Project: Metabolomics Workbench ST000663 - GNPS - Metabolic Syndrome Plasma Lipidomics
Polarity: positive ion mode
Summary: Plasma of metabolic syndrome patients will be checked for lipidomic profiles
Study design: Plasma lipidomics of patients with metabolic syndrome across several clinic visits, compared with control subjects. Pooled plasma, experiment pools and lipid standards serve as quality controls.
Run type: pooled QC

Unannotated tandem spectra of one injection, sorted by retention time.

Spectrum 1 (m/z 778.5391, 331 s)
(223.0631 269)  (281.0512 444)  (283.0490 259)  (297.0827 199)  (299.0699 215)  (341.0183 339)  (343.0161 292)  (355.0702 967)  (356.0708 608)  (357.0676 953)  (371.1012 1000)  (372.1018 579)  (373.0998 945)  (429.0877 424)  (430.0883 291)  (431.0872 616)  (445.1205 390)  (446.1202 310)  (447.1180 699)  (505.1051 523)  (521.1357 190)  (743.1927 921)

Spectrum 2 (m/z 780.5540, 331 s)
(184.0729 217)  (283.0492 132)  (343.0162 145)  (355.0691 175)  (356.0708 153)  (357.0675 449)  (358.0671 160)  (359.0672 166)  (371.0996 175)  (372.1015 158)  (373.0989 437)  (374.0991 186)  (375.0963 159)  (431.0874 207)  (433.0848 124)  (447.1174 233)  (448.1172 125)  (449.1162 151)  (505.1035 130)  (507.1053 130)  (745.1879 466)  (780.5500 1000)

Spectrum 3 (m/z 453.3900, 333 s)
(187.0376 47)  (239.1444 59)  (348.9528 29)  (417.3561 47)  (435.3747 181)  (453.3889 1000)

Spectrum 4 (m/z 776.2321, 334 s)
(149.0445 39)  (207.0312 33)  (221.0830 41)  (223.0634 209)  (266.9989 127)  (281.0507 397)  (285.0084 50)  (297.0818 221)  (299.0613 124)  (341.0172 329)  (355.0691 742)  (359.0278 95)  (371.1002 1000)  (389.1108 85)  (415.0358 99)  (429.0879 630)  (445.1193 642)  (503.1061 439)  (519.1369 180)  (725.1611 38)  (741.1920 391)  (776.2275 622)

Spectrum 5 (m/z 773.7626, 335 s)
(184.0738 1000)  (383.3252 188)  (383.3520 502)  (618.7191 159)  (742.7236 349)

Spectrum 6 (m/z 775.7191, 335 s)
(149.0395 71)  (184.0734 354)  (185.0840 64)  (223.0687 70)  (266.9968 93)  (281.0524 259)  (297.0824 242)  (299.0648 121)  (326.9650 42)  (341.0193 302)  (355.0735 687)  (359.0309 109)  (371.1022 965)  (389.1180 253)  (415.0369 167)  (429.0884 567)  (445.1165 593)  (445.1411 49)  (503.1111 446)  (519.1418 508)  (730.5409 95)  (741.1956 1000)

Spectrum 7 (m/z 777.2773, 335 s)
(223.0638 224)  (224.0648 98)  (267.0000 121)  (281.0518 398)  (282.0527 255)  (297.0835 201)  (298.0834 140)  (299.0626 109)  (341.0191 314)  (342.0195 264)  (355.0712 855)  (356.0721 812)  (371.1023 1000)  (372.1035 976)  (429.0900 457)  (430.0905 582)  (445.1212 493)  (446.1222 660)  (503.1078 249)  (504.1091 509)  (520.1396 192)  (742.1954 636)

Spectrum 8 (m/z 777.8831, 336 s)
(223.0647 186)  (266.9997 200)  (281.0513 439)  (282.0515 267)  (297.0831 143)  (299.0624 138)  (341.0184 383)  (342.0202 257)  (355.0687 1000)  (356.0706 960)  (357.0686 158)  (371.1001 804)  (372.1021 729)  (373.1009 194)  (429.0876 349)  (430.0865 473)  (445.1173 347)  (446.1217 431)  (503.1071 192)  (504.1060 359)  (742.1941 388)  (743.1929 148)

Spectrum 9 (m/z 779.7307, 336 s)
(281.0513 417)  (282.0522 375)  (283.0485 382)  (341.0168 358)  (342.0195 392)  (343.0157 399)  (355.0688 782)  (356.0706 928)  (357.0685 1000)  (358.0671 768)  (371.1013 637)  (372.1013 837)  (373.0989 925)  (374.0998 621)  (430.0913 424)  (431.0871 521)  (432.0861 483)  (446.1191 455)  (447.1192 501)  (448.1180 545)  (506.1089 429)  (744.1889 942)

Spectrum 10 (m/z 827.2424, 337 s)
(69.0465 161)  (184.0728 68)  (618.8542 9)  (808.5870 114)  (809.5721 63)  (809.5937 18)  (827.2401 1000)

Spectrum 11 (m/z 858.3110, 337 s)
(83.0880 9)  (100.1127 141)  (135.0629 20)  (353.0456 34)  (354.0442 7)  (534.9712 113)  (596.9891 68)  (650.1234 15)  (673.0469 81)  (685.0506 201)  (735.0624 20)  (797.1489 36)  (798.1455 312)  (858.3129 1000)

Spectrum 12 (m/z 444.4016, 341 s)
(57.0723 40)  (71.0901 31)  (93.0723 31)  (121.1022 84)  (139.1130 202)  (167.1061 34)  (172.9450 21)  (175.9216 43)  (185.1164 974)  (203.1280 177)  (217.9228 26)  (235.9995 28)  (297.2431 102)  (315.2503 174)  (427.3782 1000)  (444.4017 103)

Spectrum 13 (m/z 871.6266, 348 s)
(88.1133 106)  (184.0719 51)  (219.1795 25)  (666.4673 27)  (666.4884 55)  (703.5561 34)  (703.5803 27)  (725.5461 189)  (727.5654 46)  (756.5373 94)  (756.5583 49)  (765.5417 71)  (786.5439 38)  (786.5844 46)  (802.5299 48)  (809.4957 88)  (809.9596 29)  (811.5392 24)  (840.5031 109)  (841.4835 50)  (868.7417 20)  (871.6202 1000)

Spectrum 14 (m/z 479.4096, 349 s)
(88.0774 46)  (88.1134 1000)  (89.1166 230)  (149.0262 24)  (358.9629 47)  (391.2729 49)  (399.2993 29)  (402.2433 30)  (428.7394 20)  (462.3622 53)

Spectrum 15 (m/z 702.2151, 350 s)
(184.0750 119)  (223.0637 198)  (266.9995 90)  (281.0474 130)  (297.0817 93)  (299.0626 39)  (324.9912 74)  (341.0196 355)  (355.0687 637)  (359.0197 43)  (359.0323 72)  (371.1022 525)  (373.1029 44)  (400.9946 45)  (415.0416 115)  (429.0819 138)  (429.0952 258)  (445.1213 355)  (503.1234 89)  (607.1387 70)  (667.1702 201)  (702.2097 1000)

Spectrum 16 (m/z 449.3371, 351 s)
(59.0630 1000)

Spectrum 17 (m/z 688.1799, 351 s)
(207.0336 54)  (266.9943 31)  (268.9998 31)  (281.0481 152)  (342.0410 69)  (343.0349 52)  (355.0656 381)  (356.0698 307)  (357.0590 166)  (357.0732 27)  (357.0927 53)  (371.1026 417)  (372.1022 99)  (373.0975 274)  (374.0744 36)  (431.0820 88)  (445.1404 158)  (446.1140 79)  (447.1228 60)  (679.4348 98)  (688.1798 1000)

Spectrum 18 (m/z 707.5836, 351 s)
(125.0006 6)  (184.0726 246)  (185.0746 107)  (186.0778 112)  (187.0758 12)  (527.5237 15)  (647.2319 17)  (651.5117 8)  (689.5918 33)  (703.5900 18)  (704.5663 13)  (704.5959 18)  (707.5837 1000)

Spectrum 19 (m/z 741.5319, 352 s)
(162.9543 43)  (184.0718 57)  (444.2193 78)  (503.2874 153)  (542.5092 46)  (543.5038 20)  (558.4663 17)  (666.4799 32)  (667.4818 60)  (682.4150 19)  (682.4553 151)  (682.4802 37)  (682.5266 19)  (703.5809 95)  (704.5963 20)  (715.0494 20)  (719.4319 13)  (723.0497 20)  (725.5305 17)  (725.5596 78)  (726.5640 70)  (741.5319 1000)

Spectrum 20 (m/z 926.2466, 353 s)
(223.0660 53)  (281.0504 49)  (297.0861 23)  (299.0550 39)  (343.0153 17)  (355.0685 284)  (371.1020 276)  (415.0376 18)  (429.0891 253)  (445.1224 190)  (463.1340 29)  (519.1291 15)  (725.5604 36)  (791.0169 25)  (865.5646 66)  (865.5770 26)  (926.2452 1000)

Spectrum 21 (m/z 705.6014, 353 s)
(184.0732 1000)  (185.0763 324)  (186.0780 142)  (687.5688 35)

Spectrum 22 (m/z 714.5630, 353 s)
(86.0984 27)  (184.0740 511)  (219.1728 78)  (255.1360 45)  (324.3146 26)  (324.3324 26)  (502.5011 49)  (520.5062 50)  (542.4863 295)  (573.4886 266)  (573.5233 35)  (602.3375 24)  (666.4769 729)  (685.0235 166)  (703.5795 1000)  (714.5569 845)

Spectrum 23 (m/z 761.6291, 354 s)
(184.0728 237)  (371.2437 30)  (703.5709 1000)  (761.6210 93)

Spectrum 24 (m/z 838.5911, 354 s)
(184.0728 103)  (185.0735 32)  (220.1784 26)  (281.0554 29)  (297.0979 30)  (355.0641 55)  (357.0695 44)  (402.9781 47)  (431.3515 36)  (447.1274 49)  (505.1055 26)  (507.0915 39)  (725.5421 31)  (778.4867 333)  (778.5145 128)  (778.5458 73)  (780.5482 1000)  (838.5874 248)

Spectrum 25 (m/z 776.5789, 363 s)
(184.0736 140)  (221.0833 12)  (223.0638 22)  (266.9980 29)  (281.0491 80)  (297.0829 30)  (299.0581 13)  (341.0163 87)  (355.0682 226)  (359.0305 11)  (371.1005 213)  (389.1128 13)  (415.0409 15)  (429.0893 114)  (445.1187 131)  (502.3421 15)  (503.1065 69)  (519.1470 21)  (725.1491 12)  (741.1989 83)  (758.5427 10)  (776.5751 1000)

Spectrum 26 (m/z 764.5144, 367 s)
(184.0723 1000)  (480.3351 29)  (579.5335 204)  (623.5001 586)  (623.5577 25)  (762.1450 50)

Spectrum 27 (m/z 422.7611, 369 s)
(277.2085 80)  (367.1952 1000)  (387.3239 188)  (405.2883 289)  (405.3437 32)  (419.2505 33)

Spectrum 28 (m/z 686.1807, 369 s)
(207.0301 36)  (223.0622 112)  (225.0425 35)  (266.9979 89)  (281.0523 229)  (285.0091 25)  (297.0831 133)  (299.0623 70)  (341.0199 39)  (355.0691 1000)  (371.0999 691)  (373.0814 63)  (429.0896 127)  (447.0986 25)  (669.1537 25)  (686.1808 856)

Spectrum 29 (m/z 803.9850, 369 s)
(184.0721 795)  (413.2660 1000)  (413.3029 134)  (603.4995 129)  (621.5064 33)  (782.5557 539)  (782.5815 142)  (783.4515 37)  (783.5721 546)  (784.5679 368)

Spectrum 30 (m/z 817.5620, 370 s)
(173.1506 116)  (184.0739 193)  (185.0758 47)  (427.2701 35)  (550.3355 87)  (634.4897 187)  (645.4713 174)  (755.5298 94)  (755.5592 31)  (758.4686 31)  (759.5742 1000)  (769.4752 123)  (769.5102 47)  (773.5594 95)  (804.5348 57)  (804.5604 47)  (805.5332 49)  (806.5648 582)  (806.6050 62)  (807.5513 113)  (808.6004 49)  (817.5677 951)

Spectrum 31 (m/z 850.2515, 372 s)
(221.0842 40)  (223.0636 108)  (266.9992 99)  (281.0514 247)  (285.0099 34)  (297.0823 110)  (299.0612 62)  (341.0181 273)  (355.0698 1000)  (359.0289 62)  (371.1014 846)  (389.1117 26)  (415.0367 59)  (429.0887 467)  (445.1195 538)  (463.1293 25)  (503.1066 172)  (519.1378 105)  (577.1248 90)  (593.1567 27)  (815.2123 384)  (850.2477 929)

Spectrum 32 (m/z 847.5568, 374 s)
(125.0037 35)  (184.0730 400)  (478.3368 25)  (496.3288 73)  (496.3540 34)  (502.3289 85)  (591.2198 28)  (758.5722 356)  (758.5975 59)  (759.5607 362)  (759.5912 97)  (760.5325 45)  (760.5695 1000)  (760.6153 35)  (798.4907 21)  (847.5474 95)

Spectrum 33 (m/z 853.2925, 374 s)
(281.0510 210)  (282.0515 172)  (341.0166 213)  (342.0181 203)  (343.0161 202)  (355.0696 804)  (356.0705 886)  (357.0685 848)  (358.0681 495)  (371.1010 579)  (372.1017 660)  (373.0994 643)  (374.0995 398)  (429.0860 226)  (430.0887 324)  (431.0863 367)  (432.0869 271)  (445.1198 244)  (446.1203 388)  (447.1176 397)  (448.1179 363)  (818.2091 1000)

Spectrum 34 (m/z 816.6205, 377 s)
(184.0731 138)  (758.5670 1000)  (816.6191 189)

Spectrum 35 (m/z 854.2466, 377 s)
(281.0518 27)  (341.0262 25)  (343.0173 40)  (355.0712 76)  (356.0722 75)  (357.0685 161)  (358.0693 49)  (359.0656 58)  (371.1011 58)  (372.1013 40)  (373.1005 101)  (374.1001 34)  (375.0974 41)  (429.0942 23)  (431.0891 55)  (432.0891 24)  (433.0891 26)  (447.1187 69)  (448.1211 31)  (449.1125 35)  (819.2089 110)  (854.2466 1000)

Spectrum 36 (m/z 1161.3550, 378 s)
(184.0735 76)  (721.4962 48)  (722.4827 22)  (746.4940 48)  (758.5638 482)  (758.6219 16)  (759.5667 110)  (759.5917 65)  (760.5745 38)  (780.5518 356)  (781.5509 314)  (782.5652 665)  (783.5596 121)  (783.6050 19)  (784.5647 15)  (804.5481 147)  (805.5317 24)  (805.5525 73)  (805.5869 15)  (806.5681 56)  (1033.2347 20)  (1161.3416 1000)

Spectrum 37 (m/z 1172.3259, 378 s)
(597.4730 22)  (597.5126 15)  (621.4911 23)  (721.4663 79)  (758.5150 17)  (758.5467 28)  (758.5752 219)  (759.5734 96)  (774.5881 26)  (780.5470 476)  (781.5546 449)  (782.5350 23)  (782.5646 190)  (783.5620 86)  (804.5483 338)  (804.5958 26)  (805.5551 185)  (806.5439 72)  (806.5813 35)  (828.5602 62)  (1172.3230 1000)

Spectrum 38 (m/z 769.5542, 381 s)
(184.0722 45)  (579.5277 134)  (580.5369 1000)  (597.4851 21)  (721.4756 33)  (752.5443 76)  (758.5665 176)

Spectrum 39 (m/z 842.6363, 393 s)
(184.0730 119)  (784.5833 1000)  (842.6343 193)

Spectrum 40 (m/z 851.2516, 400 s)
(184.0705 119)  (184.0802 88)  (282.0540 109)  (341.0118 60)  (342.0139 141)  (355.0622 314)  (356.0666 297)  (371.1042 210)  (372.1035 188)  (416.0255 66)  (429.0946 58)  (430.0831 115)  (445.1211 288)  (446.1145 274)  (504.3416 83)  (762.5817 102)  (763.5764 269)  (792.5548 78)  (792.6003 509)  (792.6290 117)  (816.2072 238)  (851.2488 1000)

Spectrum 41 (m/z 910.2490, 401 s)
(149.0430 57)  (221.0830 92)  (281.0513 87)  (281.0691 58)  (341.0120 319)  (355.0728 413)  (371.1019 170)  (371.1163 60)  (415.0330 155)  (429.0816 558)  (445.1057 58)  (475.0037 60)  (475.0345 60)  (489.0689 134)  (563.0712 57)  (637.0945 253)  (849.5732 101)  (866.5914 163)  (873.2139 71)  (875.1823 664)  (888.0800 82)  (910.2526 1000)

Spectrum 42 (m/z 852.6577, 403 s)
(184.0748 136)  (357.0677 45)  (792.4752 21)  (794.6107 1000)  (852.6562 209)

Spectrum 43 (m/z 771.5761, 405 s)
(125.0010 26)  (184.0738 1000)  (185.0760 133)  (186.0800 29)  (504.3433 66)  (599.5005 88)  (723.4818 102)  (723.5233 42)  (760.5828 687)  (763.6057 47)  (769.1077 28)

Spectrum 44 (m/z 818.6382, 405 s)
(184.0736 177)  (760.5827 1000)

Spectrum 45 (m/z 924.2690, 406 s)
(221.0848 49)  (223.0640 96)  (266.9997 92)  (281.0522 221)  (285.0095 34)  (297.0829 99)  (299.0627 57)  (341.0188 278)  (355.0703 785)  (359.0287 71)  (371.1017 935)  (415.0378 59)  (429.0896 816)  (445.1211 643)  (503.1082 152)  (519.1395 143)  (577.1248 44)  (593.1554 31)  (651.1453 56)  (889.2319 465)  (921.2998 30)  (924.2670 1000)

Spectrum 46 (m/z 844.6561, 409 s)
(184.0717 113)  (786.5995 1000)  (844.6467 275)

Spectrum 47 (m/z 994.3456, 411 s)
(88.1127 244)  (371.0974 57)  (385.1358 20)  (429.0922 21)  (445.1207 16)  (589.1641 14)  (737.2105 20)  (786.5900 36)  (786.6279 22)  (787.6103 17)  (788.5938 29)  (808.5826 57)  (809.0475 59)  (810.6086 35)  (811.6107 38)  (821.0914 38)  (832.5621 17)  (932.5343 14)  (932.5774 14)  (934.5999 27)  (959.2764 302)  (994.3393 1000)

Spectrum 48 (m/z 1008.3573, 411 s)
(100.1128 46)  (102.1294 93)  (806.0615 44)  (808.5618 29)  (808.5918 76)  (810.5957 109)  (832.5398 44)  (834.1074 30)  (835.5917 74)  (948.1761 95)  (948.2207 32)  (1008.3505 1000)

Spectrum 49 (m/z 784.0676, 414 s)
(86.0964 45)  (124.9942 22)  (184.0739 1000)  (185.0773 89)  (765.6278 107)

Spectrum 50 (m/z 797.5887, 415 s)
(184.0741 352)  (185.0777 31)  (502.3278 84)  (603.5214 22)  (603.5474 27)  (625.5155 102)  (749.5056 155)  (786.6006 1000)  (787.5819 25)  (787.6143 20)  (788.5907 31)  (788.6185 60)  (789.6235 72)  (790.6121 82)

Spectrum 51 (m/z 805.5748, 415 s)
(86.0971 7)  (184.0726 22)  (413.2680 10)  (502.2505 6)  (502.3295 130)  (502.3491 33)  (503.3312 22)  (506.3618 105)  (506.3835 17)  (603.5327 158)  (663.4317 64)  (664.2526 32)  (665.4587 25)  (765.4659 41)  (783.5616 21)  (786.5768 7)  (786.5986 21)  (788.5909 7)  (805.5732 1000)

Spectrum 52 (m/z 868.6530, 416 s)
(184.0715 132)  (808.5970 24)  (810.5979 1000)  (868.6467 146)

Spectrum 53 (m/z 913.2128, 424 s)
(460.9652 61)  (476.9888 94)  (505.0810 92)  (522.5976 56)  (566.0667 68)  (639.0735 227)  (655.1192 183)  (656.1209 120)  (686.3798 193)  (813.6312 93)  (834.6184 124)  (868.5457 96)  (868.5861 96)  (869.5620 72)  (869.5894 169)  (869.6118 72)  (878.1750 121)  (878.1870 121)  (878.2061 121)  (882.0764 552)  (891.0743 195)  (913.2142 1000)

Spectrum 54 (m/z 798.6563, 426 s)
(113.1320 25)  (149.0249 162)  (167.0356 47)  (184.0742 325)  (185.0767 44)  (261.1504 68)  (279.1584 105)  (391.2841 1000)  (408.3015 69)

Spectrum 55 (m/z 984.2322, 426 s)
(266.9993 113)  (281.0499 245)  (297.0791 90)  (299.0601 85)  (341.0216 256)  (355.0706 910)  (359.0266 114)  (371.1016 496)  (415.0330 119)  (429.0888 1000)  (445.1194 337)  (474.9903 87)  (489.0600 173)  (503.1069 463)  (549.0218 73)  (563.0754 142)  (579.0987 165)  (653.1220 224)  (711.1177 95)  (727.1432 258)  (947.2139 80)  (949.1900 224)

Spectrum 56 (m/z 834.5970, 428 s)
(146.9830 7)  (184.0714 10)  (223.0624 10)  (266.9985 11)  (281.0500 26)  (297.0828 5)  (341.0174 35)  (355.0692 94)  (371.0988 84)  (429.0883 43)  (445.1192 46)  (491.2400 6)  (503.1086 6)  (629.5541 25)  (651.5311 117)  (747.6243 7)  (775.5194 127)  (831.8990 8)  (834.5937 1000)

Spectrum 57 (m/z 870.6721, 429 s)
(184.0721 84)  (785.5934 22)  (812.6160 1000)

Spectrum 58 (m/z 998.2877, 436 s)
(221.0844 46)  (223.0637 67)  (266.9991 61)  (281.0518 215)  (297.0825 74)  (299.0616 71)  (341.0183 204)  (355.0695 569)  (359.0287 59)  (371.1010 774)  (415.0370 62)  (429.0885 600)  (445.1200 597)  (503.1080 367)  (519.1390 138)  (593.1554 33)  (725.1631 39)  (741.1942 35)  (947.2159 43)  (963.2495 461)  (995.0795 28)  (998.2841 1000)

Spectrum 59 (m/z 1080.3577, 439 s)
(100.1147 29)  (100.1246 26)  (576.0952 114)  (833.6339 21)  (1020.1458 35)  (1020.2229 135)  (1080.3560 1000)

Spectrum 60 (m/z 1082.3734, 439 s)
(97.0826 13)  (100.1131 53)  (102.1286 44)  (371.0937 17)  (788.6160 25)  (1022.1943 156)  (1022.2394 28)  (1082.3628 1000)

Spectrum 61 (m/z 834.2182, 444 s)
(207.0320 7)  (223.0651 41)  (266.9989 39)  (281.0516 76)  (285.0100 13)  (297.0818 26)  (299.0648 20)  (341.0182 93)  (355.0697 342)  (359.0282 20)  (371.1010 350)  (429.0885 146)  (445.1188 193)  (447.0993 26)  (503.1093 10)  (519.1400 11)  (521.1130 7)  (650.5850 34)  (774.5709 42)  (834.2191 1000)

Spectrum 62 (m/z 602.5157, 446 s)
(88.1126 471)  (212.1372 37)  (602.5096 1000)

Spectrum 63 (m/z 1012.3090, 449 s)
(221.0810 73)  (223.0759 22)  (341.0143 94)  (355.0640 177)  (369.0848 194)  (371.1002 198)  (385.1135 126)  (385.1296 32)  (429.0870 31)  (443.1067 104)  (445.1164 52)  (445.1254 31)  (459.1349 60)  (503.1129 44)  (517.1237 34)  (724.8057 53)  (868.3983 29)  (977.2562 154)  (977.2701 103)  (977.3129 15)  (1012.2953 1000)
